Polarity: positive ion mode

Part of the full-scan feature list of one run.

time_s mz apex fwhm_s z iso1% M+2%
1073 426.769 2.2e1 3 - - -
1073 398.749 1.6e1 3 - - -
1073 526.696 1.3e1 3 - - -
1073 133.935 2.9e1 3 - - -
1073 314.827 2.5e1 3 - - -
1074 139.468 1.2e1 7 - - -
1074 425.773 3.1e1 3 - - -
1075 214.893 1.6e1 4 - - -
1075 139.964 3.6e1 4 - - -
1075 570.734 1.3e1 4 - - -
1075 490.815 1.1e1 5 - - -
1075 389.796 6.1e0 5 - - -
1076 148.474 1.1e1 6 - - -
1076 170.980 9.1e0 4 - - -
1077 110.520 3.5e1 12 - - -
1077 271.893 1.9e1 5 - - -
1077 187.966 1.8e1 7 - - -
1077 108.963 1.6e1 3 - - -
1077 150.451 4.1e0 6 - - -
1077 299.907 3.6e1 4 - - -
1077 138.999 2.6e1 6 - - -
1077 109.025 1.5e1 13 - - -
1077 129.955 1.3e1 8 - - -
1077 491.723 7.1e0 3 - - -
1078 301.896 1.9e1 6 - - -
1078 525.709 1.7e1 3 - - -
1078 451.792 1.2e1 4 - - -
1078 289.892 1.1e1 4 - - -
1078 115.971 3.2e1 4 - - -
1078 117.939 3.1e1 8 - - -
1078 238.380 1.4e1 6 - - -
1078 122.966 9.3e0 6 - - -
1078 654.642 5.1e0 5 - - -
1079 153.006 2.2e1 5 - - -
1079 158.004 1.8e1 5 - - -
1079 160.967 1.2e1 5 - - -
1079 113.017 6.1e0 3 - - -
1080 127.972 1.5e1 6 - - -
1080 190.972 5.3e0 4 - - -
1080 512.828 3.3e1 4 - - -
1080 127.459 1.4e1 8 - - -
1080 365.794 1.2e1 3 - - -
1080 102.508 6.1e0 5 - - -
1080 313.914 5.4e0 3 - - -
1081 131.975 2.0e1 4 - - -
1081 297.887 1.5e1 3 - - -
1081 206.436 1.4e1 9 - - -
1081 421.798 1.4e1 4 - - -
1081 481.732 1.3e1 5 - - -
1081 234.868 9.1e0 2 - - -
1081 111.525 9.1e0 4 - - -
1081 217.864 1.6e1 6 - - -
1082 223.991 8.1e0 5 - - -
1082 112.020 2.7e1 8 - - -
1082 155.990 2.3e1 7 - - -
1082 111.522 1.7e1 7 - - -
1082 176.969 8.6e0 4 - - -
1083 480.726 3.4e1 5 - - -
1083 597.657 2.3e1 7 - - -
1083 361.812 1.9e1 6 - - -
1083 148.974 9.1e0 7 - - -
1083 117.963 1.3e1 4 - - -
1084 451.782 1.7e1 3 - - -
1084 176.975 1.5e1 6 - - -
1084 158.007 1.1e1 3 - - -
1084 140.994 1.6e1 11 - - -
1084 410.802 1.3e1 3 - - -
1084 125.477 8.1e0 6 - - -
1084 301.882 7.1e0 5 - - -
1084 278.902 4.7e0 5 - - -
1085 100.510 1.8e1 12 - - -
1085 185.916 1.0e1 5 - - -
1085 316.806 8.1e0 3 - - -
1085 108.961 6.0e0 4 - - -
1085 328.797 5.1e0 3 - - -
1085 163.948 3.0e0 3 - - -
1085 241.890 3.5e1 6 - - -
1085 436.735 7.1e0 4 - - -
1085 247.940 5.1e0 4 - - -
1086 247.870 2.0e1 9 - - -
1086 180.988 1.0e1 3 - - -
1086 127.459 1.3e1 7 - - -
1086 570.702 6.1e0 4 - - -
1087 305.904 2.7e1 4 - - -
1087 301.895 7.1e0 4 - - -
1088 481.721 1.1e1 4 - - -
1088 276.905 3.1e1 3 - - -
1089 361.796 1.2e1 4 - - -
1089 406.783 1.6e1 3 - - -
1089 144.981 1.1e1 6 - - -
1089 277.890 1.0e1 4 - - -
1089 526.701 3.0e0 5 - - -
1090 259.889 3.2e1 3 - - -
1090 141.898 6.9e0 5 - - -
1090 141.698 3.0e0 4 - - -
1091 263.876 2.8e1 5 - - -
1092 112.018 1.5e1 4 - - -
1092 125.963 1.3e1 3 - - -
1092 243.884 5.1e0 5 - - -
1093 156.971 1.6e1 5 - - -
